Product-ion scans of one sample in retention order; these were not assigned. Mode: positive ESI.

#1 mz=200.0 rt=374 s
> 30 %: 116.9 123.0 128.0 128.0 129.0 139.0 141.0 157.0 157.0 158.0 159.0 167.0 176.0 177.0.

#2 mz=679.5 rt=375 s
> 30 %: 679.5. 5–30 %: 166.1 195.6 205.1 293.2 385.1 407.2 530.8 536.8 561.3 583.4 613.3 630.8 679.5.

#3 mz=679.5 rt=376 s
> 30 %: 679.5. 5–30 %: 102.6 174.5 184.1 206.1 217.1 237.6 331.2 361.2 391.8 397.2 420.2 676.8 677.3.

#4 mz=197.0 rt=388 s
> 30 %: 93.0 94.0 95.1 100.8 107.0 108.8 122.9 135.9 139.0 157.0 158.0 159.0 175.0 176.0.

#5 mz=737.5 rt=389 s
> 30 %: 399.3 408.2 737.5. 5–30 %: 216.7 229.2 272.1 413.1 422.8 462.9 502.9 506.8 550.7 590.8 737.4.

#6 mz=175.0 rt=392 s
> 30 %: 45.7 54.7 68.8 78.5 134.0 134.8 139.0 140.0 146.1 157.0. 5–30 %: 115.4 120.9 133.1 159.1.

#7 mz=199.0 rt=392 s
> 30 %: 139.0 157.0 175.0. 5–30 %: 50.0 71.2 121.0 122.9 131.1 138.1 151.0 159.0 169.1 176.0 179.0.

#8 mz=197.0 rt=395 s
> 30 %: 86.0 87.3 93.5 121.0 122.9 139.0 141.0 157.0 159.0 175.0 177.0. 5–30 %: 123.0 148.3 179.1.

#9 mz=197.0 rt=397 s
> 30 %: 69.2 113.0 119.0 134.9 139.0 153.0 157.0 158.0 163.1 175.0 177.0 193.0. 5–30 %: 57.9 108.0.

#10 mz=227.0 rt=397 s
> 30 %: 159.0 175.0. 5–30 %: 105.0 105.0 121.0 139.0 142.4 160.9 167.0 182.9 185.0 199.9 204.0 210.1.

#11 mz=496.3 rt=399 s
> 30 %: 65.3 104.1 125.0 133.1 159.0 166.1 166.1 184.1 269.0 313.3 365.2. 5–30 %: 300.8 384.8 496.4.

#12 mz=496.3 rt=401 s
> 30 %: 184.1. 5–30 %: 64.3 88.6 103.8 104.1 125.0 130.3 166.1 185.1 220.1 320.9 390.8 438.3 478.4.

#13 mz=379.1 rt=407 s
> 30 %: 76.2 125.1 239.1 240.9 248.1 267.1 276.9 281.0 304.1 313.2 332.1 333.3 334.1 361.1.

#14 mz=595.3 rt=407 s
> 30 %: 595.2. 5–30 %: 62.0 128.9 140.4 149.0 169.4 256.0 317.9 386.7 509.2 541.7 546.3 593.3 595.3.

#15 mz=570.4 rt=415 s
> 30 %: 65.9 129.3 177.1 195.1 218.1 219.2 241.1 248.2 283.2 322.9 339.2 342.2 368.2 567.3.

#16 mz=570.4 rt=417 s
> 30 %: 158.8 169.4 176.7 177.1 204.1 207.1 218.2 248.2 250.1 297.2 339.2 340.2 448.3 570.4.

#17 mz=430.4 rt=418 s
> 30 %: 214.4 311.3. 5–30 %: 149.1 159.3 161.1 209.5 227.0 273.2 306.9 312.3 340.9 369.1 405.2 430.3.

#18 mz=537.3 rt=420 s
> 30 %: 465.2 527.3 537.3 537.3. 5–30 %: 54.3 97.1 175.1 203.1 316.9 339.2 361.1 389.8 534.2 537.4.

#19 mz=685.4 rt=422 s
> 30 %: 113.1 154.6 155.5 221.1 233.1 235.1 254.1 256.3 264.6 444.7 466.9 482.7 629.0 630.7.

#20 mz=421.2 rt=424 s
> 30 %: 124.2 147.0 149.0 189.9 221.1 253.1 321.1 322.1 421.2. 5–30 %: 77.5 141.1 216.9 222.1 314.1.

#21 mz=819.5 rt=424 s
> 30 %: 421.2. 5–30 %: 75.0 147.0 148.0 192.8 211.4 221.1 285.8 321.1 322.2 389.1 422.2 423.2 817.0.

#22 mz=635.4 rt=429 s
> 30 %: 48.1 169.4 181.2 184.1 255.0 298.2 307.0 311.3 322.9 495.0 545.9 608.5 624.0 635.4.

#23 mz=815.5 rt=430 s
> 30 %: 815.5. 5–30 %: 125.0 181.1 283.0 368.2 430.3 445.2 452.9 589.4 613.4 657.2 664.2 693.8 729.4.

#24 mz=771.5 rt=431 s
> 30 %: 771.5. 5–30 %: 215.1 215.1 249.1 280.1 315.2 391.2 401.2 688.7 717.5 724.8 737.0 769.3 771.6.

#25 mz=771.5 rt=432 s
> 30 %: 771.5. 5–30 %: 111.1 184.1 227.0 288.1 292.9 354.9 429.2 431.4 444.8 588.9 655.1 685.4 771.6.

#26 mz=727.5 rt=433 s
> 30 %: 727.5. 5–30 %: 51.6 111.0 124.7 209.1 214.1 227.1 243.1 251.7 509.8 592.5 625.4 727.7 727.7.

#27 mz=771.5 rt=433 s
> 30 %: 110.6 226.9 771.5. 5–30 %: 47.7 71.7 170.1 269.0 589.4 595.2 636.1 699.4 702.7 746.5 771.6.

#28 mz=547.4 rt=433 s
> 30 %: 141.0 207.5 208.9 237.1 237.1 239.1 242.9 245.1 252.1 323.2 341.3 420.8 434.5 547.4.

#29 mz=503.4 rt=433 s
> 30 %: 277.2 284.9 289.2 290.2 293.2 369.0 410.9 411.2 415.7 469.9 500.5 500.9 501.4 503.4.

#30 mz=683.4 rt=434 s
> 30 %: 683.4. 5–30 %: 135.1 200.1 252.1 287.1 352.2 395.2 481.3 536.8 571.4 587.3 619.4 634.4 683.5.

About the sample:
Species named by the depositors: Actinomyces
Instrument: maXis
Data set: ICBG Stuffs Upload
MassIVE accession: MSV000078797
